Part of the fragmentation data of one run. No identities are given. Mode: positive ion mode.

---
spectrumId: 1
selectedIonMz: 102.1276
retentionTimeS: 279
MZ: [53.0072, 58.0721, 60.0471, 60.0838, 102.1298]
intensity: [0.01, 0.01, 0.37, 0.18, 1.00]

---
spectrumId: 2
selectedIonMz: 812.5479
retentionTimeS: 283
MZ: [184.0744, 337.2816, 413.2323, 629.4751, 653.5055, 665.3682, 752.5034, 753.4271, 769.4300, 794.5670, 796.5396, 812.5376]
intensity: [0.09, 0.02, 0.01, 0.01, 0.01, 0.02, 0.01, 0.01, 0.01, 0.01, 0.03, 1.00]

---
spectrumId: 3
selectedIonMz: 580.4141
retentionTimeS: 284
MZ: [277.2185, 580.4116]
intensity: [0.03, 1.00]

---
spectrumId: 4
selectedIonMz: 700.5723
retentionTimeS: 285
MZ: [133.0844, 165.0917, 403.2278, 515.3618, 571.4014, 571.4156, 571.4308, 683.5410, 700.5707]
intensity: [0.01, 0.04, 0.12, 0.14, 0.01, 0.03, 0.05, 0.07, 1.00]

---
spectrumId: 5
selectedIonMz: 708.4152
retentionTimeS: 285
MZ: [88.0759, 88.1136, 133.0859, 165.0901, 177.1126, 233.1890, 259.2068, 275.2047, 277.2121, 303.2231, 321.2419, 621.3175, 691.4209, 691.4631, 706.1601, 706.2614, 708.4127]
intensity: [0.01, 0.12, 0.01, 0.01, 0.01, 0.02, 0.02, 0.01, 0.04, 0.01, 0.01, 0.01, 0.01, 0.07, 0.02, 0.02, 1.00]

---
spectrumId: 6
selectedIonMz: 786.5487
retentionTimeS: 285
MZ: [88.1116, 133.0901, 184.0742, 277.2036, 342.3021, 627.4432, 627.5121, 725.4597, 768.4824, 768.5165, 768.5507, 768.5757, 786.5573]
intensity: [0.01, 0.01, 0.10, 0.05, 0.02, 0.01, 0.02, 0.07, 0.04, 0.04, 0.04, 0.01, 1.00]

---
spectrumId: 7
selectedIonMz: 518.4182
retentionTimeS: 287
MZ: [100.1146, 445.3873]
intensity: [0.18, 1.00]

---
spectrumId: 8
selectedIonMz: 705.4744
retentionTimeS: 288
MZ: [223.0651, 446.1248, 705.4656]
intensity: [0.08, 0.12, 1.00]

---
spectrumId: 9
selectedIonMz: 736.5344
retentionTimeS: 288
MZ: [184.0692, 277.2197, 547.4663, 736.5302]
intensity: [0.01, 0.05, 0.12, 1.00]

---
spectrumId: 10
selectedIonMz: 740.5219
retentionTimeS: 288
MZ: [184.0787, 599.4582]
intensity: [1.00, 0.90]

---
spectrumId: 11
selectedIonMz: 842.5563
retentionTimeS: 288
MZ: [184.0724, 647.4810, 647.5076, 783.4639, 808.5657, 824.5331, 825.5593]
intensity: [0.46, 0.44, 1.00, 0.18, 0.55, 0.50, 0.68]

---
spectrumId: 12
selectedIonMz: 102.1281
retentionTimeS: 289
MZ: [60.0480, 60.0838, 102.1298]
intensity: [0.28, 0.21, 1.00]

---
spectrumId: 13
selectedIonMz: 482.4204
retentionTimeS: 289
MZ: [100.1144, 165.0907, 241.1429, 241.1511, 465.3471, 482.4275]
intensity: [0.46, 0.25, 0.15, 0.61, 0.28, 1.00]

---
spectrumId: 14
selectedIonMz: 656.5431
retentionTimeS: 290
MZ: [89.0581, 100.1077, 121.0661, 122.0816, 147.0822, 184.0705, 233.1872, 359.2097, 471.3349, 527.3967, 583.4498, 628.4046, 639.5389, 656.5424]
intensity: [0.02, 0.02, 0.01, 0.03, 0.01, 0.01, 0.01, 0.25, 0.21, 0.12, 0.04, 0.02, 0.10, 1.00]

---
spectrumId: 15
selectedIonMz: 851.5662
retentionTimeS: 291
MZ: [850.6183, 851.0848, 851.4946, 851.5330, 851.5734, 851.6077, 851.6558]
intensity: [0.04, 0.18, 0.08, 0.11, 0.54, 1.00, 0.22]

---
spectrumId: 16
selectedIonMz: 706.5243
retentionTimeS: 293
MZ: [165.0892, 177.0948, 184.0733, 197.1219, 706.5295]
intensity: [0.05, 0.01, 0.07, 0.03, 1.00]

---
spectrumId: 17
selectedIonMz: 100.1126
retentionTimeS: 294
MZ: [53.0427, 55.0561, 83.0866, 100.1148]
intensity: [0.08, 1.00, 0.96, 0.99]

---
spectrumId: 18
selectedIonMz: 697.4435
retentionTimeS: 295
MZ: [249.1339]
intensity: [1.00]

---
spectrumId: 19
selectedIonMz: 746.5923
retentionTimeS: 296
MZ: [88.1142, 100.1163, 184.0704, 267.2090, 364.2521, 383.2443, 587.5066, 605.5089, 728.4860, 746.5882]
intensity: [0.12, 0.04, 0.07, 0.06, 0.22, 0.08, 0.09, 0.06, 0.07, 1.00]

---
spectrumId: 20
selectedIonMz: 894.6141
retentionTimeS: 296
MZ: [217.1590, 272.0412, 503.4397, 504.4587, 894.6008]
intensity: [0.02, 0.03, 0.14, 0.21, 1.00]

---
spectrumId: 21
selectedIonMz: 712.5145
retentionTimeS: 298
MZ: [88.1137, 365.2394, 523.4633, 712.5064]
intensity: [0.03, 0.03, 0.29, 1.00]

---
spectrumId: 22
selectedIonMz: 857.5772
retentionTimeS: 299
MZ: [857.4782, 857.5206, 857.5759, 857.6502, 857.7288]
intensity: [0.30, 0.17, 1.00, 0.03, 0.03]

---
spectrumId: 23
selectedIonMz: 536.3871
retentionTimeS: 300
MZ: [281.0539, 536.3846]
intensity: [0.12, 1.00]

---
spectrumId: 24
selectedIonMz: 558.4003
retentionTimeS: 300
MZ: [88.1122, 165.0898, 317.1414, 373.2362, 467.2962, 558.4016]
intensity: [0.02, 0.04, 0.12, 0.05, 0.02, 1.00]

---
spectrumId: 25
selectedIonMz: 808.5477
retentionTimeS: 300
MZ: [86.0968, 133.0858, 184.0742, 189.1213, 313.2627, 335.2155, 522.2584, 540.2695, 599.8934, 623.5107, 643.9370, 649.5417, 667.5165, 710.5007, 749.4626, 754.5172, 764.4631, 790.5337, 790.5847, 808.5474]
intensity: [0.01, 0.05, 0.04, 0.01, 0.02, 0.01, 0.03, 0.03, 0.03, 0.06, 0.08, 0.02, 0.16, 0.01, 0.03, 0.01, 0.03, 0.16, 0.04, 1.00]

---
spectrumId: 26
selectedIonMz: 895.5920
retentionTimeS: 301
MZ: [505.4644, 895.5986]
intensity: [0.12, 1.00]

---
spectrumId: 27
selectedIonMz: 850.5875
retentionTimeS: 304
MZ: [184.0735, 185.0705, 277.2211, 341.3163, 665.5061, 832.5566, 832.5833, 833.5701, 850.5886]
intensity: [0.12, 0.02, 0.04, 0.02, 0.11, 0.05, 0.34, 0.04, 1.00]

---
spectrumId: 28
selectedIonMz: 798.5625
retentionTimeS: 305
MZ: [184.0737, 391.2949, 639.5076, 739.5013, 780.5532, 781.5079, 781.5659, 795.9974, 798.5581]
intensity: [0.14, 0.01, 0.01, 0.01, 0.14, 0.01, 0.01, 0.01, 1.00]

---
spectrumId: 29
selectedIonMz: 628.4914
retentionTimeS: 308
MZ: [57.0734, 100.1130, 133.0646, 205.0857, 237.1232, 249.1118, 317.2086, 361.2381, 611.4301]
intensity: [0.10, 0.09, 0.29, 0.49, 0.14, 0.14, 0.40, 1.00, 0.89]

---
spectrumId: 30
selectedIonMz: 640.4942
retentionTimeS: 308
MZ: [100.1180, 517.4638, 640.4985]
intensity: [0.15, 0.09, 1.00]

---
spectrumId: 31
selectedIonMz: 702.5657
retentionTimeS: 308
MZ: [88.1155, 184.0706, 559.3796, 702.5638]
intensity: [0.18, 0.36, 0.30, 1.00]

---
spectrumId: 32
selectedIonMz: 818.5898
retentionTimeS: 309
MZ: [124.9994, 184.0727, 220.0316, 366.2102, 490.2923, 508.2916, 524.3779, 578.3721, 623.5014, 635.4597, 718.4652, 759.4503, 759.4739, 781.4839, 782.5630, 784.5802, 800.5831, 818.5864]
intensity: [0.02, 0.39, 0.01, 0.01, 0.03, 0.02, 0.02, 0.02, 0.40, 0.09, 0.01, 0.13, 0.13, 0.01, 0.07, 0.28, 0.49, 1.00]

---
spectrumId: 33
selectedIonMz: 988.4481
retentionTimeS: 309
MZ: [88.1103, 88.1222, 988.4371]
intensity: [0.05, 0.07, 1.00]

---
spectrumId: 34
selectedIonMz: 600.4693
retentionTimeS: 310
MZ: [177.1105, 415.2523, 583.4406, 600.4609]
intensity: [0.05, 0.21, 0.08, 1.00]

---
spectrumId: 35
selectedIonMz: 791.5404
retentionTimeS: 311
MZ: [649.4953, 650.5178, 791.5444]
intensity: [0.03, 0.30, 1.00]

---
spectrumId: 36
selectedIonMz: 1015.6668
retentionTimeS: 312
MZ: [1010.7177, 1015.6633]
intensity: [0.04, 1.00]

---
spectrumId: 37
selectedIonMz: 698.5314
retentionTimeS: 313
MZ: [698.3444, 698.3723, 698.4459, 698.4842, 698.5151]
intensity: [0.05, 0.19, 0.60, 0.10, 1.00]

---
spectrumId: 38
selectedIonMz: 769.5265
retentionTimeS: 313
MZ: [133.0875, 165.0923, 195.0005, 277.2198, 769.5259]
intensity: [0.01, 0.04, 0.09, 0.09, 1.00]

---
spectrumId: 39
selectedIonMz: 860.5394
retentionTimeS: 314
MZ: [318.1074, 677.4904, 783.4667, 801.4412, 860.5339]
intensity: [0.05, 0.11, 0.14, 0.02, 1.00]

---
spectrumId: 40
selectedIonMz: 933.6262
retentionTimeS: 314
MZ: [233.1935, 277.2124, 278.2238, 653.5466, 789.4495, 848.5557, 933.6203]
intensity: [0.01, 0.01, 0.03, 0.05, 0.07, 0.05, 1.00]

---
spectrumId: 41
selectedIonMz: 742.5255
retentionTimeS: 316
MZ: [89.0564, 590.3903, 601.5153, 601.5479, 715.9874]
intensity: [0.04, 0.14, 1.00, 0.19, 0.11]

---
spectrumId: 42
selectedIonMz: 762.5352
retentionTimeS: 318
MZ: [165.0926, 385.2635, 385.2961, 576.4910, 621.4851, 641.8925, 745.3384]
intensity: [0.31, 0.79, 0.63, 0.77, 1.00, 0.81, 0.22]

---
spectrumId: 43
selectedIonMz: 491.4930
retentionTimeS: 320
MZ: [55.0555, 83.0886, 100.1126, 101.1155, 418.3879, 418.4139, 491.4933]
intensity: [0.03, 0.06, 0.37, 0.16, 0.02, 0.02, 1.00]

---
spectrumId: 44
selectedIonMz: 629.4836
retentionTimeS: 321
MZ: [59.0606, 406.2594]
intensity: [0.06, 1.00]

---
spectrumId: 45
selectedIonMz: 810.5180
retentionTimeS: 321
MZ: [184.0699, 385.2823, 625.4968, 625.5263, 669.4918, 792.5645, 810.5131]
intensity: [0.02, 0.10, 0.21, 0.16, 0.68, 0.26, 1.00]

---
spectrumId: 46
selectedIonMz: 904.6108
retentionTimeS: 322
MZ: [57.0728, 175.0943, 277.2140, 515.3311, 625.5009, 625.5273, 626.4967, 626.5200, 627.5199, 743.4590, 785.4546, 844.4580, 844.4901, 845.4703, 887.3254, 887.3712, 887.5558, 887.6030, 904.6151]
intensity: [0.01, 0.01, 0.04, 0.02, 0.04, 0.02, 0.02, 0.20, 0.30, 0.01, 0.05, 0.09, 0.03, 0.10, 0.04, 0.14, 0.09, 0.01, 1.00]

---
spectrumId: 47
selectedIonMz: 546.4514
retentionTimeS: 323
MZ: [100.1131, 546.4476]
intensity: [0.78, 1.00]

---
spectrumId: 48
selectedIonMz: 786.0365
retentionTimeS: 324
MZ: [133.1350, 184.0721, 184.0834, 319.1991, 626.5218, 645.4919, 766.5124, 780.5143, 786.0366]
intensity: [0.01, 0.13, 0.03, 0.01, 0.04, 0.16, 0.03, 0.03, 1.00]

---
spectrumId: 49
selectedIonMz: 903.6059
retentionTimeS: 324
MZ: [184.0730, 341.3087, 396.3089, 525.3166, 625.5187, 625.5421, 626.5244, 648.5138, 768.2542, 768.2816, 866.5368, 886.3717, 886.5578, 903.5966]
intensity: [0.02, 0.05, 0.01, 0.01, 0.19, 0.03, 1.00, 0.03, 0.01, 0.01, 0.01, 0.32, 0.22, 0.77]

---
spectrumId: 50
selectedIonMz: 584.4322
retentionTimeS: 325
MZ: [89.0583, 209.1237, 263.1965]
intensity: [0.29, 0.89, 1.00]

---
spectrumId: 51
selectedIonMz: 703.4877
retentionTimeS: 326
MZ: [184.0725, 703.4918]
intensity: [0.04, 1.00]

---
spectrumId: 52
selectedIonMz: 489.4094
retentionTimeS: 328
MZ: [89.0553, 133.0847, 165.0907, 234.1881, 278.2276, 359.2079, 360.2077, 360.2167, 472.3381]
intensity: [0.07, 0.17, 0.08, 0.17, 0.07, 0.04, 0.20, 0.07, 1.00]

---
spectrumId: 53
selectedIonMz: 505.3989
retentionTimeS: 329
MZ: [59.0683, 340.9769, 505.4054]
intensity: [0.21, 0.08, 1.00]

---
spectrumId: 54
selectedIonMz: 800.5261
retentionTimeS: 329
MZ: [146.9794, 184.0736, 185.0752, 225.2143, 277.2173, 595.4753, 617.4515, 617.5134, 625.5255, 641.5146, 642.4144, 741.4507, 766.5568, 782.5160, 782.5541, 797.9741, 800.5239]
intensity: [0.01, 0.04, 0.01, 0.01, 0.01, 0.01, 0.16, 0.01, 0.01, 0.04, 0.01, 0.14, 0.01, 0.02, 0.03, 0.01, 1.00]

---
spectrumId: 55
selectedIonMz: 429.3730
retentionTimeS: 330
MZ: [57.0740, 101.1180, 103.1376, 163.0720, 163.1108, 165.0894, 205.1306, 429.3726]
intensity: [0.01, 0.03, 0.02, 0.04, 0.03, 0.10, 0.05, 1.00]

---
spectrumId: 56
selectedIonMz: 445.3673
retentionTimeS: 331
MZ: [316.1885, 428.2813, 428.3105, 428.3690, 428.3894]
intensity: [0.67, 0.33, 1.00, 0.11, 0.33]

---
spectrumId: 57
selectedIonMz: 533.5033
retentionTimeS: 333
MZ: [123.1172, 133.0896, 177.1170, 233.2044, 278.2193, 322.2393, 394.3556, 394.3764, 404.2339, 432.4097, 459.4077, 460.4127, 460.4444, 516.3582, 516.3821, 533.5034]
intensity: [0.02, 0.01, 0.01, 0.01, 0.02, 0.01, 0.02, 0.02, 0.04, 0.01, 0.02, 0.13, 0.01, 0.13, 0.04, 1.00]

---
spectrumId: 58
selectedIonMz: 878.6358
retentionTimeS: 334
MZ: [184.0729, 588.3326, 601.4990, 818.4631, 878.6360]
intensity: [0.73, 0.03, 0.03, 0.06, 1.00]

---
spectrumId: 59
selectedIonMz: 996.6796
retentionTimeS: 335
MZ: [327.2911, 519.4979, 623.5005, 624.4965, 624.5265, 627.5423, 628.5380, 651.3867, 653.3478, 653.3676, 961.6332, 996.6890]
intensity: [0.09, 0.01, 0.02, 0.10, 0.01, 0.01, 0.03, 0.02, 0.02, 0.09, 0.03, 1.00]

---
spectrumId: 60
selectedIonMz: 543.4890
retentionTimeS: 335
MZ: [123.1198, 196.9759, 226.0101, 404.3622, 470.4005, 508.3523, 543.4868]
intensity: [0.10, 0.01, 0.01, 0.02, 0.16, 0.05, 1.00]

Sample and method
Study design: Rats selectively bred for low (LCR) or high (HCR) running capacity were sampled at rest or after 10 minutes of exercise. Mitochondria isolated from gastrocnemius muscle were profiled by lipidomics-style LC-MS. The design compares exercise versus rest and the two lines.
Sample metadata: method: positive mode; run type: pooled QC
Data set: Metabolomics Workbench ST000671 - GNPS - LCR/HCR rat mitochondrial study
Tags: Metabolomics Workbench, ST000671, MS analysis
